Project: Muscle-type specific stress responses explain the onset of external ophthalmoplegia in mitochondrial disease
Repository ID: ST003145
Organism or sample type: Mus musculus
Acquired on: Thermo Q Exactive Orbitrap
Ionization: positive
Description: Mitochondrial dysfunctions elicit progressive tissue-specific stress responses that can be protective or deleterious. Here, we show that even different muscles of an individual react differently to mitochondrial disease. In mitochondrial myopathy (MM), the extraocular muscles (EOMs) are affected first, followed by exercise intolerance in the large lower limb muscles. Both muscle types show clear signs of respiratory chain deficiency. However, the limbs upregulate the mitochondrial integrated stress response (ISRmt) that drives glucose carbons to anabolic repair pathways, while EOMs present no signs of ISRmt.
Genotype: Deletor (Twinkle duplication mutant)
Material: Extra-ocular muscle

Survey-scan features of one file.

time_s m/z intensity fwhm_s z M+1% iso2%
188 192.152 6.9e5 16 - - -
188 110.060 5.8e5 41 - - -
188 123.040 2.4e5 30 - - -
188 56.013 1.7e5 16 - - -
188 233.186 1.4e5 20 - - -
190 99.092 1.9e5 19 - - -
190 95.060 1.7e5 23 - - -
191 192.171 3.4e5 7 - - -
191 154.081 1.5e5 14 - - -
191 213.148 1.2e5 6 - - -
191 161.092 1.1e5 14 - - -
192 114.066 1.5e6 94 - - -
192 194.085 1.2e6 34 1 9 -
192 150.112 3.7e5 39 - - -
192 134.081 2.8e5 30 - - -
192 236.212 1.6e5 14 - - -
192 64.016 1.5e5 15 - - -
192 192.090 1.4e5 15 - - -
192 218.175 1.4e5 7 - - -
192 294.155 1.4e5 15 - - -
192 192.175 1.4e5 16 - - -
192 225.148 1.2e5 20 - - -
192 137.071 1.2e5 26 - - -
192 290.160 1.1e5 36 - - -
192 137.081 1.0e5 25 - - -
192 192.139 8.9e4 13 - - -
193 234.077 4.0e5 39 - - -
193 169.076 1.6e5 13 - - -
193 279.159 1.1e5 32 - - -
193 228.232 1.0e5 6 - - -
193 210.197 9.1e4 9 - - -
194 224.128 9.8e5 49 1 14 -
194 250.051 5.4e5 35 - - -
194 166.107 3.8e5 57 - - -
194 139.123 2.1e5 35 - - -
194 113.107 1.8e5 23 - - -
194 132.077 1.7e5 9 - - -
194 164.067 1.4e5 25 - - -
194 742.498 1.2e5 27 - - -
194 180.159 1.2e5 33 - - -
